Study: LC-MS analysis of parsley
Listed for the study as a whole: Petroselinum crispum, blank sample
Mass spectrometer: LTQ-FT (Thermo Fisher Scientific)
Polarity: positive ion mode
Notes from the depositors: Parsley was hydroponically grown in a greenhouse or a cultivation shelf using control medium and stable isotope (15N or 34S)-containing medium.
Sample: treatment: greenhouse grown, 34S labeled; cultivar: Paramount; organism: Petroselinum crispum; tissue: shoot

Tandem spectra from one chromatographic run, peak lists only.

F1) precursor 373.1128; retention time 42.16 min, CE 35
# ProductMz	Abundance (%)
97.061	39
99.086	36
153.981	61
157.977	27
157.981	30
157.997	27
167.109	30
167.142	33
174.172	44
224.166	28
224.187	37
224.192	29
227.125	39
322.206	27
327.204	100
342.191	29
362.748	31
362.809	30
362.846	37
365.690	32
365.727	32

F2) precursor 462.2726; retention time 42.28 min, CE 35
# ProductMz	Abundance (%)
301.071	5
368.182	6
409.226	14
410.228	100

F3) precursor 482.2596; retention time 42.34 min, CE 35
# ProductMz	Abundance (%)
122.064	34
163.213	39
171.080	25
207.102	26
236.255	24
265.784	25
308.151	22
315.708	34
321.367	26
334.869	58
349.187	100
358.190	30
379.257	24
381.030	36
381.057	44
409.077	34
435.503	21
441.992	45
443.093	22
460.426	23
460.537	25
466.164	41

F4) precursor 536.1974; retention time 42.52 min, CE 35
# ProductMz	Abundance (%)
172.183	16
179.854	16
181.052	22
251.156	19
251.191	19
260.856	23
307.037	19
307.128	23
330.659	21
356.436	37
381.055	100
381.133	30
396.274	17
399.116	18
442.082	20
467.221	28
467.453	23
477.209	16
502.300	52
502.360	20
502.455	20
526.253	31

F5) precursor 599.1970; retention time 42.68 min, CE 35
# ProductMz	Abundance (%)
177.125	15
200.857	16
200.879	16
281.812	14
281.900	18
299.086	22
315.736	40
347.253	14
347.319	16
356.419	16
360.773	14
413.329	15
417.433	16
417.506	14
425.024	34
426.866	22
526.164	25
544.697	15
552.527	100
552.669	14
573.442	16
581.319	15

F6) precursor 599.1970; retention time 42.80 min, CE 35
# ProductMz	Abundance (%)
188.802	15
193.924	15
215.984	14
240.237	33
251.075	17
261.847	19
261.894	16
334.837	14
356.404	16
441.406	17
441.464	26
450.836	14
450.925	15
465.919	17
467.874	16
470.724	15
470.861	18
517.548	16
517.811	18
552.535	100
567.150	29
573.023	22

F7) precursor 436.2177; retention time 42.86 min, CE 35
# ProductMz	Abundance (%)
128.137	54
134.945	32
134.948	43
140.938	60
143.037	33
146.170	29
237.780	43
237.813	31
244.010	46
244.030	35
244.065	34
244.097	37
315.700	44
315.733	100
333.042	38
333.113	43
334.820	54
418.478	32
418.510	31
418.687	35
419.969	47

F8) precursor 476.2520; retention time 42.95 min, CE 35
# ProductMz	Abundance (%)
135.856	3
135.886	2
159.125	3
159.872	3
159.880	2
160.806	3
163.866	3
163.872	3
190.051	2
247.906	2
311.737	3
315.717	8
333.047	2
381.007	2
381.157	6
411.315	3
411.391	3
423.124	2
423.204	100
423.279	3
441.296	2
441.995	5

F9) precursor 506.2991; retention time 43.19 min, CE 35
# ProductMz	Abundance (%)
279.125	3
411.202	10
453.251	100

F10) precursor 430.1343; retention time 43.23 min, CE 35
# ProductMz	Abundance (%)
132.093	10
132.097	13
140.141	10
227.019	10
231.050	64
233.250	16
240.230	24
249.061	87
249.109	11
314.862	11
318.856	10
327.727	24
376.292	18
377.087	28
381.046	11
385.193	12
385.243	100
395.097	32
395.149	11
424.906	12
425.017	13
425.054	12

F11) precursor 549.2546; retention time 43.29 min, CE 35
# ProductMz	Abundance (%)
148.038	5
154.058	12
211.170	62
236.105	9
253.724	5
253.758	6
272.029	6
301.070	18
315.736	13
327.743	10
348.994	9
349.115	7
373.222	100
373.423	7
460.449	11
461.929	6
502.311	18

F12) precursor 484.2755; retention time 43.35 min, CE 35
# ProductMz	Abundance (%)
143.891	28
159.166	16
245.144	14
245.224	15
281.963	17
282.097	19
282.113	15
315.730	33
335.096	97
344.385	17
344.413	19
353.157	74
409.264	15
409.356	15
427.251	27
430.054	15
442.068	16
442.213	13
454.353	19
467.191	100
476.330	20
480.243	13

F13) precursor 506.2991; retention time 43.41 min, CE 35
# ProductMz	Abundance (%)
185.889	21
185.904	20
202.949	32
259.086	21
280.741	39
293.171	21
293.228	30
315.719	21
315.745	39
356.416	26
359.764	18
359.881	18
370.179	25
380.078	33
381.057	37
392.419	19
427.651	19
427.694	29
438.421	48
454.255	100
460.416	23
502.156	29

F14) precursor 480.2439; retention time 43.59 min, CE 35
# ProductMz	Abundance (%)
146.969	93
147.854	40
148.008	40
148.021	57
156.131	57
169.152	40
213.828	43
237.737	41
237.773	41
255.313	67
312.089	97
341.756	54
381.052	99
395.892	49
409.148	100
409.279	94
466.026	92
474.401	57

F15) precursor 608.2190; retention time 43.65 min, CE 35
# ProductMz	Abundance (%)
184.956	23
184.972	15
205.086	100
205.113	15
247.097	49
280.095	21
315.730	37
315.785	17
381.054	72
381.750	20
382.378	17
406.696	18
447.397	17
463.032	16
502.292	63
516.313	14
516.768	17
524.404	16
534.907	22
552.522	74
581.602	91
598.308	17

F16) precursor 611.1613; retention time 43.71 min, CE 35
# ProductMz	Abundance (%)
162.889	25
187.967	30
299.692	24
381.050	100
384.338	24
458.435	27
486.436	26
486.536	24
502.138	38
502.272	44
502.315	37
526.182	64
550.106	54
572.607	24

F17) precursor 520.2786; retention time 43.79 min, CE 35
# ProductMz	Abundance (%)
315.728	2
381.156	2
467.230	100
485.239	3
502.289	3

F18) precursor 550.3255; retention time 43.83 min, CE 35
# ProductMz	Abundance (%)
144.920	5
170.858	3
188.084	4
191.073	5
197.252	3
218.849	3
235.099	6
259.110	2
284.773	2
315.718	7
323.152	6
381.036	8
436.491	3
455.021	2
455.229	9
476.353	2
476.480	2
496.266	3
497.277	100
502.221	3
502.280	4
505.803	4

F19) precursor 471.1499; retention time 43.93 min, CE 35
# ProductMz	Abundance (%)
134.020	13
150.956	14
179.068	23
193.147	10
193.187	12
233.762	28
251.126	16
289.054	100
334.825	17
341.295	14
341.366	11
365.932	12
371.735	14
371.980	15
380.915	11
380.989	11
381.025	25
424.990	36
432.828	12
432.882	17
441.990	17
463.962	12

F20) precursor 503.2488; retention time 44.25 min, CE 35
# ProductMz	Abundance (%)
169.065	4
175.787	4
182.173	3
184.175	4
220.941	4
222.780	3
222.809	4
306.962	7
307.903	4
307.975	3
311.128	32
323.128	100
323.186	10
341.139	29
341.162	4
356.096	4
368.349	4
381.004	3
381.047	8
400.333	6
441.810	3
450.274	3

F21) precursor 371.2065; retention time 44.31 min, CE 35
# ProductMz	Abundance (%)
101.894	78
101.899	96
101.913	68
118.879	69
146.860	100
146.868	75
161.981	75
161.995	58
167.870	58
194.066	59
311.921	71
333.892	77
333.917	63

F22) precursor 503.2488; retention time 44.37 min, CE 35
# ProductMz	Abundance (%)
311.129	3
312.132	2
323.128	6
324.131	7
325.222	100

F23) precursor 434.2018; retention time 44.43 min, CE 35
# ProductMz	Abundance (%)
119.063	29
122.002	41
153.802	25
158.836	51
160.075	25
197.882	27
201.202	31
221.012	42
221.036	25
230.170	30
230.220	35
240.228	33
240.235	28
304.322	34
315.730	100
334.813	25
366.179	32
366.319	29
371.328	29
381.052	84
397.023	35
397.258	26

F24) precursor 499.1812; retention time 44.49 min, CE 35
# ProductMz	Abundance (%)
152.038	25
163.844	38
167.838	26
178.907	31
178.914	27
182.139	24
182.153	28
216.961	28
220.149	30
251.172	25
258.809	43
315.727	63
367.138	72
374.830	37
374.944	43
375.041	30
381.049	100
407.213	29
409.394	28
439.431	28
439.519	30
448.422	34

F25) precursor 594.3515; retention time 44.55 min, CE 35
# ProductMz	Abundance (%)
165.910	10
165.946	11
191.059	12
191.073	51
196.765	19
235.100	32
327.724	26
328.783	10
334.761	13
369.163	18
420.771	13
502.116	11
502.303	41
526.020	12
526.157	17
541.302	40
552.530	100
563.844	13
564.038	20
581.985	12
582.167	15

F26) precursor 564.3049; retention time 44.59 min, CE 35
# ProductMz	Abundance (%)
191.073	2
235.100	2
279.125	3
293.105	3
315.720	2
323.152	3
337.130	4
379.179	5
381.056	2
381.156	3
469.210	4
483.262	6
502.280	3
511.257	100

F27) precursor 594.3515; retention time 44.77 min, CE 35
# ProductMz	Abundance (%)
235.100	4
279.126	8
323.153	7
367.179	8
368.182	2
499.258	10
500.262	4
541.305	100
542.308	37
552.515	2

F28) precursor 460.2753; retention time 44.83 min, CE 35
# ProductMz	Abundance (%)
147.101	5
191.091	6
191.127	5
235.117	18
235.154	7
265.165	2
279.143	16
279.180	7
280.147	3
295.175	7
309.190	3
323.169	15
323.206	7
324.173	3
339.201	3
341.216	11
342.219	3
367.196	5
397.243	36
398.246	12
443.248	100
444.252	26

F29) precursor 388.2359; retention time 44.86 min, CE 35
# ProductMz	Abundance (%)
112.878	7
112.885	8
131.920	9
173.191	7
182.088	6
189.932	9
198.155	9
208.023	6
221.999	8
222.010	7
254.279	6
255.924	8
256.988	18
268.833	6
268.883	7
276.084	7
286.065	9
294.117	14
353.130	6
353.199	100
356.430	8

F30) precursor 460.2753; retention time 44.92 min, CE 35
# ProductMz	Abundance (%)
147.101	18
191.091	14
191.128	16
235.117	23
235.154	10
236.121	7
279.144	23
279.180	9
280.147	8
295.175	11
296.179	4
323.170	19
323.206	8
324.173	10
324.210	4
341.217	13
342.220	7
367.195	6
397.243	40
398.246	26
443.248	100
444.252	51

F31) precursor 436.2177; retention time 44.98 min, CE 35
# ProductMz	Abundance (%)
116.878	49
124.992	31
128.988	46
129.006	29
131.831	47
161.165	33
185.021	69
194.950	29
194.957	35
194.980	38
206.937	54
206.951	46
210.957	79
223.216	45
238.787	44
334.797	49
359.311	37
359.412	38
381.044	100
399.349	32
426.131	45

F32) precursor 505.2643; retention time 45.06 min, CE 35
# ProductMz	Abundance (%)
130.074	27
186.053	26
186.057	23
203.814	26
220.138	29
220.233	26
244.160	23
253.011	48
309.732	25
315.659	22
315.726	100
318.180	24
318.200	36
330.001	39
381.003	31
381.048	83
381.755	52
502.038	24

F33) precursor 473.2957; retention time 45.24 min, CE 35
# ProductMz	Abundance (%)
147.102	31
177.112	39
206.815	10
265.165	43
274.332	11
309.156	10
309.191	61
315.727	22
333.156	9
341.215	28
353.219	30
362.332	10
367.195	11
367.228	26
367.257	13
381.017	9
381.056	45
384.725	10
385.244	100
429.272	37
460.156	11
460.440	19

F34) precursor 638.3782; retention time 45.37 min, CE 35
# ProductMz	Abundance (%)
191.074	44
207.264	16
235.100	100
235.115	24
267.943	15
270.987	19
271.060	79
272.064	91
315.729	44
337.187	34
351.978	17
352.022	15
380.942	17
381.047	40
479.803	15

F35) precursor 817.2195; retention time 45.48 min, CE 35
# ProductMz	Abundance (%)
283.802	18
314.893	18
332.319	12
346.925	17
394.660	25
409.275	54
443.310	15
443.441	17
444.373	13
444.421	15
451.853	14
511.071	14
511.221	12
518.086	14
525.882	17
526.285	14
547.128	19
547.263	13
581.523	14
581.835	14
613.907	100
731.625	15

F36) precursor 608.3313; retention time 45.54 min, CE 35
# ProductMz	Abundance (%)
179.015	3
204.770	3
224.738	3
227.904	3
287.244	3
290.792	6
356.261	3
381.036	13
432.127	4
434.035	3
441.945	3
476.127	3
480.350	3
502.273	8
521.385	4
551.893	3
551.975	3
552.430	3
552.498	19
552.605	3
554.555	3
555.285	100

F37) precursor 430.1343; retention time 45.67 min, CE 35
# ProductMz	Abundance (%)
127.873	28
127.894	28
143.117	41
143.921	33
153.004	50
153.035	48
153.039	52
211.886	39
217.952	31
239.056	34
243.757	32
243.811	36
299.367	33
315.730	100
328.978	46
329.075	61
332.078	36
394.661	82
408.679	28

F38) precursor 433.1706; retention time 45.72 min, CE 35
# ProductMz	Abundance (%)
271.060	3
397.224	5
398.228	100

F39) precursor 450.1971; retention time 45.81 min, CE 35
# ProductMz	Abundance (%)
180.964	42
205.964	48
211.084	45
234.199	44
238.103	63
238.144	87
275.817	79
276.270	100
299.291	54
306.738	61
310.931	63
310.958	52
321.932	49
346.305	42
380.989	44
381.059	85
381.108	46
394.134	48
426.234	61
426.343	55
443.849	43
444.049	63

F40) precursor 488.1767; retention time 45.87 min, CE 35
# ProductMz	Abundance (%)
127.097	15
127.108	14
138.077	28
141.032	15
142.936	16
151.828	15
152.820	15
152.835	16
171.043	19
191.091	27
206.914	17
206.954	14
235.118	40
297.841	27
312.368	22
323.169	100
367.198	52
385.243	62
441.319	15
442.017	48
463.462	18
463.518	14

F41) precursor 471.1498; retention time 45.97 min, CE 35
# ProductMz	Abundance (%)
116.950	19
124.145	23
128.826	17
145.142	27
171.859	24
221.125	36
223.088	23
223.133	100
225.062	19
263.087	19
263.107	29
282.269	19
315.723	45
381.048	85
396.761	20
433.454	37

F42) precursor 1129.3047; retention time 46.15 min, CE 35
# ProductMz	Abundance (%)
315.729	40
315.754	14
442.076	16
450.082	17
480.397	14
502.292	31
504.950	16
514.252	19
552.264	14
613.914	74
622.505	14
650.025	100
686.312	17
686.496	13
690.260	13
736.388	15
766.522	13
766.768	20
824.951	14
850.026	21
1105.277	15
1115.192	23

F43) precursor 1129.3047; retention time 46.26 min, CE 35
# ProductMz	Abundance (%)
381.055	45
441.790	13
502.297	40
532.604	13
532.829	14
532.925	14
550.167	12
552.457	11
552.515	36
581.218	11
613.914	100
649.536	15
649.835	16
650.023	86
706.751	11
707.334	11
737.038	16
743.997	24
789.312	32
1004.578	43
1057.018	24
1057.689	14

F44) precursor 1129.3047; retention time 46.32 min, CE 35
# ProductMz	Abundance (%)
321.040	18
380.834	15
381.043	49
480.341	12
502.280	38
502.385	13
551.987	14
552.230	17
552.509	100
613.897	75
617.165	20
650.008	53
655.682	13
669.853	19
676.684	13
700.757	15
727.942	13
728.248	13
849.988	44
1069.300	12
1069.564	14

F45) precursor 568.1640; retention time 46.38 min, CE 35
# ProductMz	Abundance (%)
153.986	31
183.208	26
199.847	24
286.051	25
286.075	25
292.819	29
314.024	23
315.727	24
368.360	49
374.949	24
375.111	25
381.057	100
409.270	33
409.303	39
438.994	30
445.660	26
491.569	24
502.301	80
525.981	28
526.123	33
526.563	35
552.538	48

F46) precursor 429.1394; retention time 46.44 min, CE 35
# ProductMz	Abundance (%)
140.939	25
140.944	22
141.914	25
164.958	22
164.982	41
165.001	22
171.801	21
189.926	34
239.200	38
266.804	22
315.727	87
334.778	22
363.852	25
381.048	91
382.700	31
385.001	23
385.085	34
398.063	26
409.123	28
409.187	22
409.274	100
425.023	64

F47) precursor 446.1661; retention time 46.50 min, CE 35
# ProductMz	Abundance (%)
153.815	26
172.074	24
222.051	23
247.845	26
247.884	22
258.859	25
271.874	21
295.084	28
302.773	22
315.736	73
363.197	25
363.280	23
381.064	90
393.118	51
401.729	25
409.289	100
422.414	23
425.031	23
425.062	27
426.203	22
426.302	24
426.376	21

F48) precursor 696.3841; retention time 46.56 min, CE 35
# ProductMz	Abundance (%)
181.813	17
235.100	100
249.079	56
279.126	57
296.709	14
320.722	14
320.854	16
381.043	24
381.072	27
383.360	15
409.300	23
442.006	19
480.484	15
502.302	50
510.301	17
526.194	32
534.896	14
552.529	63
581.643	25
613.924	91
630.477	14
690.166	14

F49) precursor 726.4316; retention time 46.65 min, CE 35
# ProductMz	Abundance (%)
251.097	19
312.026	13
315.741	16
375.701	15
381.051	18
381.075	24
409.289	26
442.012	8
502.305	25
513.718	9
513.806	8
526.209	23
531.681	10
552.559	18
581.255	9
613.671	9
613.924	60
650.037	44
673.387	100
690.622	11
712.123	10
712.332	10

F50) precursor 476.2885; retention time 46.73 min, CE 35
# ProductMz	Abundance (%)
235.099	4
279.125	9
311.149	2
315.731	2
323.152	5
323.205	5
367.179	3
381.054	4
399.203	6
409.278	3
430.689	2
441.251	100
442.253	10

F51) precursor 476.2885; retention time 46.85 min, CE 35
# ProductMz	Abundance (%)
179.005	2
179.871	2
279.127	5
281.856	2
283.723	2
315.724	4
323.152	3
323.206	4
381.047	7
381.220	2
409.269	6
441.253	100
442.256	38

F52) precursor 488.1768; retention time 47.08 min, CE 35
# ProductMz	Abundance (%)
136.901	20
188.802	29
192.944	21
194.231	20
206.083	36
250.745	20
290.804	37
315.727	56
317.304	21
342.896	21
381.048	66
394.672	51
409.275	100

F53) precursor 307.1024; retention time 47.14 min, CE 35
# ProductMz	Abundance (%)
71.091	31
71.094	41
72.875	68
99.076	41
109.861	77
123.053	31
161.813	29
172.793	41
184.909	42
240.228	61
240.247	67
270.229	100
279.779	39
279.793	45
288.242	94
289.093	79

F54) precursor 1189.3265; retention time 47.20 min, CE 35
# ProductMz	Abundance (%)
388.325	11
388.367	14
394.460	13
409.260	40
480.461	17
480.502	15
502.275	31
526.282	11
552.502	47
581.409	12
613.220	13
618.523	11
650.000	100
695.059	11
789.290	30
810.277	10
844.237	24
920.083	13
920.820	39
925.702	26
1104.729	14
1105.517	16

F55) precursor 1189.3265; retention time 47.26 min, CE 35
# ProductMz	Abundance (%)
315.722	27
315.755	12
334.865	25
356.347	12
409.275	56
526.101	13
581.204	12
613.883	19
613.927	19
641.518	14
641.545	14
641.932	12
642.053	11
650.015	100
788.797	13
789.294	30
811.250	14
1104.500	15
1105.516	12
1140.066	16
1148.994	13
1149.939	12

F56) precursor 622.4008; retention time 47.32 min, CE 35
# ProductMz	Abundance (%)
221.138	2
265.164	3
309.190	4
353.217	4
397.242	4
441.269	2
517.321	3
561.347	3
605.374	100
606.377	35
613.894	3

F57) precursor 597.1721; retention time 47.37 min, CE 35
# ProductMz	Abundance (%)
163.866	13
237.002	13
300.995	14
303.083	16
348.739	15
409.205	12
409.387	16
412.090	14
464.976	13
465.081	12
465.132	67
477.276	20
502.278	41
509.446	15
518.616	13
531.492	14
533.605	17
539.306	100
552.497	41
581.418	18
581.600	21
589.247	17

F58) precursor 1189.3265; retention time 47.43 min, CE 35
# ProductMz	Abundance (%)
315.723	53
368.310	19
368.338	23
449.533	23
460.976	24
507.440	29
552.515	51
572.947	26
575.720	23
608.684	29
609.080	25
613.277	21
613.898	84
640.323	24
650.004	100
690.138	22
690.819	25
726.899	24
782.498	20
789.295	57
849.987	40
920.206	20

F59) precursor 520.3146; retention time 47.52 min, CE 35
# ProductMz	Abundance (%)
191.073	2
235.099	8
279.125	15
279.179	2
280.129	3
311.151	3
321.173	3
323.151	15
324.153	3
365.197	3
367.178	11
367.232	8
368.180	3
368.236	2
399.204	4
409.246	2
443.229	3
444.237	2
485.277	100
486.280	61

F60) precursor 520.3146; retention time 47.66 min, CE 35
# ProductMz	Abundance (%)
168.185	5
168.208	6
191.074	18
191.199	5
191.221	6
209.843	5
209.877	6
209.884	5
232.172	7
315.732	14
324.158	11
325.914	5
334.851	9
381.035	7
409.276	16
464.123	8
480.553	7
486.133	5
486.282	100
486.557	5
490.099	8
502.290	21

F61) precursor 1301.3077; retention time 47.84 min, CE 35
# ProductMz	Abundance (%)
409.280	44
414.001	30
441.949	21
492.896	18
493.044	14
502.291	26
552.521	51
552.599	18
613.476	15
613.747	18
613.912	100
690.815	15
789.314	39
806.284	18
956.033	19
1044.086	25
1077.176	14
1077.938	13
1147.355	13
1148.278	15
1253.059	14
1253.419	19

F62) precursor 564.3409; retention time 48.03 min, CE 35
# ProductMz	Abundance (%)
153.849	37
184.175	48
237.169	43
280.306	50
315.735	67
334.853	70
381.003	32
385.740	58
409.272	97
438.488	33
444.907	34
445.012	32
450.873	34
455.360	32
455.468	33
480.502	34
481.227	31
481.305	43
481.571	44
501.944	55
502.024	38
502.293	100

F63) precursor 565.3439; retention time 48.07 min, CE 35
# ProductMz	Abundance (%)
191.073	50
191.127	5
223.099	4
233.120	4
235.099	53
236.104	4
271.060	36
272.063	4
279.126	22
321.172	4
323.152	14
323.207	4
365.199	5
367.178	16
411.204	5
411.258	7
433.112	16
487.257	4
529.303	100
530.306	34
531.306	11
565.343	4
